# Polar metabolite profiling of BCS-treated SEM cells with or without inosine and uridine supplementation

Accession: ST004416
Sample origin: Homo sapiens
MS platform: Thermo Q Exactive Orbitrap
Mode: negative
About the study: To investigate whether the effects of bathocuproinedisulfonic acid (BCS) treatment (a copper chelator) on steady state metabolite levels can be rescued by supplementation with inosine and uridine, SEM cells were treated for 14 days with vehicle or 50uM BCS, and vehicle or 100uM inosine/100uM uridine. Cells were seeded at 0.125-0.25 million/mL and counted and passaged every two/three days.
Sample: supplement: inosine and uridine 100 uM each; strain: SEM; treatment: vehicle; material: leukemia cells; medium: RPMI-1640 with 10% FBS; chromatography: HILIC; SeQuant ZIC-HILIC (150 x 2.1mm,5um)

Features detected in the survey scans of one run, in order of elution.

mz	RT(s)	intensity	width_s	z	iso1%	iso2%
99.045	89	2.3e4	24	-	-	-
708.147	89	2.2e4	11	-	-	-
113.062	90	3.1e4	17	-	-	-
163.016	90	2.7e4	54	-	-	-
217.977	90	2.5e4	71	-	-	-
238.128	90	2.2e4	11	-	-	-
153.093	90	1.9e4	20	-	-	-
242.221	90	1.9e4	13	-	-	-
249.150	91	3.0e4	92	-	-	-
130.052	91	2.4e4	30	-	-	-
120.058	91	2.3e4	20	-	-	-
311.150	91	2.2e4	25	-	-	-
197.978	91	2.1e4	17	-	-	-
151.995	91	2.1e4	17	-	-	-
164.985	91	2.0e4	64	-	-	-
173.047	93	2.8e4	35	-	-	-
103.040	93	2.4e4	64	-	-	-
166.958	93	2.2e4	25	-	-	-
167.059	93	2.1e4	18	-	-	-
334.998	93	1.9e4	7	-	-	-
82.041	93	1.9e4	13	-	-	-
227.166	94	2.8e4	95	-	-	-
145.088	94	2.7e4	18	-	-	-
139.011	94	2.7e4	16	-	-	-
165.998	94	2.5e4	7	-	-	-
241.145	94	2.3e4	12	-	-	-
440.872	94	2.1e4	31	-	-	-
458.909	95	4.1e4	53	-	-	-
199.135	95	4.0e4	79	-	-	-
179.011	95	2.6e4	10	-	-	-
402.887	95	2.4e4	12	-	-	-
94.996	95	2.3e4	13	-	-	-
142.016	96	2.8e4	73	-	-	-
215.129	96	2.2e4	18	-	-	-
213.114	96	2.2e4	37	-	-	-
200.003	97	2.7e4	64	-	-	-
132.058	100	4.2e4	12	-	-	-
337.184	100	3.0e4	59	-	-	-
223.029	100	2.6e4	11	-	-	-
153.993	100	2.5e4	12	-	-	-
